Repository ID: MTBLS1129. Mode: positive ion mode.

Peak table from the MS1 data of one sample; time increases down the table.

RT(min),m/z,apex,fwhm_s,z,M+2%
0.33,608.798,4.6e3,1,-,-
0.33,308.985,3.9e3,2,-,-
0.33,158.965,3.9e3,2,-,-
0.33,358.836,3.2e4,1,-,-
0.33,394.878,3.1e4,1,-,-
0.33,342.863,2.9e4,1,-,-
0.33,526.763,2.9e4,1,-,-
0.33,512.787,2.6e4,1,-,-
0.33,462.866,2.5e4,1,-,-
0.33,646.764,2.5e4,1,-,-
0.33,292.848,2.4e4,1,-,-
0.33,610.890,2.3e4,1,-,-
0.33,546.827,2.0e4,1,-,-
0.33,124.922,2.0e4,1,-,-
0.33,387.009,1.9e4,1,-,-
0.33,390.948,1.7e4,1,-,-
0.33,219.083,1.7e4,1,-,-
0.33,306.987,1.6e4,2,-,-
0.33,662.738,1.5e4,1,-,-
0.33,444.798,1.3e4,1,-,-
0.33,594.751,1.2e4,1,-,-
0.33,528.759,1.1e4,1,-,-
0.33,580.776,1.0e4,1,-,-
0.33,367.964,9.8e3,1,-,-
0.33,326.888,9.0e3,1,-,-
0.33,360.836,8.2e3,1,-,-
0.33,319.020,8.0e3,1,-,-
0.33,237.055,7.7e3,1,-,-
0.33,197.101,7.2e3,2,-,-
0.33,371.033,6.6e3,2,-,-
0.33,392.949,5.3e3,2,-,-
0.33,106.950,5.3e3,1,-,-
0.33,487.106,4.8e3,1,-,-
0.34,305.901,5.2e3,1,-,-
0.34,179.090,4.6e3,2,-,-
0.34,196.877,3.3e4,1,-,-
0.34,213.075,2.7e4,2,-,-
0.34,214.849,8.2e3,1,-,-
0.34,217.937,7.9e3,2,-,-
0.34,156.884,4.1e3,1,-,-
0.35,162.955,1.5e4,2,-,-
0.35,203.933,1.3e4,1,-,-
0.35,180.904,1.1e4,1,-,-
0.35,348.933,3.2e4,2,-,-
0.35,364.908,2.6e4,1,-,-
0.35,332.959,2.3e4,1,-,-
0.35,185.959,2.1e4,2,-,-
0.35,374.099,1.7e4,1,-,-
0.35,169.985,1.6e4,1,-,-
0.35,385.002,1.3e4,1,-,-
0.35,290.145,1.2e4,2,-,-
0.35,189.135,1.1e4,1,-,-
0.35,321.894,1.0e4,2,-,-
0.35,353.053,9.6e3,1,-,-
0.35,305.919,9.1e3,1,-,-
0.35,399.146,7.8e3,2,-,-
0.35,350.931,7.6e3,1,-,-
0.35,484.877,6.8e3,2,-,-
0.35,246.180,6.4e3,2,-,-
0.35,280.095,6.4e3,2,-,-
0.35,157.108,6.3e3,2,-,-
0.35,341.989,5.4e3,2,-,-
0.35,169.059,5.3e3,1,-,-
0.35,457.827,4.6e3,2,-,-
0.35,631.880,4.5e3,2,-,-
0.35,647.867,4.2e3,1,-,-
0.35,514.339,4.2e3,1,-,-
0.35,452.920,3.9e3,1,-,-
0.36,241.032,2.8e4,2,-,-
0.36,367.143,1.8e4,1,-,-
0.36,137.070,1.6e4,2,-,-
0.36,124.999,1.2e4,1,-,-
0.36,301.188,1.1e4,1,-,-
0.36,290.149,8.5e3,2,-,-
0.36,467.973,7.7e3,1,-,-
0.36,320.977,7.2e3,2,-,-
0.36,336.950,6.0e3,3,-,-
0.36,405.203,5.5e3,2,-,-
0.36,333.179,5.2e3,2,-,-
0.36,331.200,5.1e3,2,-,-
0.36,441.851,4.4e3,2,-,-
0.36,386.962,4.3e3,1,-,-
0.36,402.966,4.2e3,2,-,-
0.36,331.073,3.9e3,2,-,-
0.36,219.047,2.7e4,2,-,-
0.36,84.044,2.6e4,1,-,-
0.36,283.020,1.8e4,2,-,-
0.36,126.022,1.8e4,2,-,-
0.36,298.995,1.6e4,2,-,-
0.36,489.119,1.3e4,2,1,-
0.36,344.087,1.2e4,3,-,-
0.36,276.157,1.1e4,2,-,-
0.36,102.054,9.5e3,1,-,-
0.36,511.101,6.3e3,2,-,-
0.36,253.011,6.1e3,2,-,-
0.36,371.993,5.0e3,1,-,-
0.36,431.241,4.7e3,3,-,-
0.36,356.018,4.3e3,2,-,-
0.36,362.006,4.1e3,1,-,-
0.37,365.107,2.5e4,2,-,-
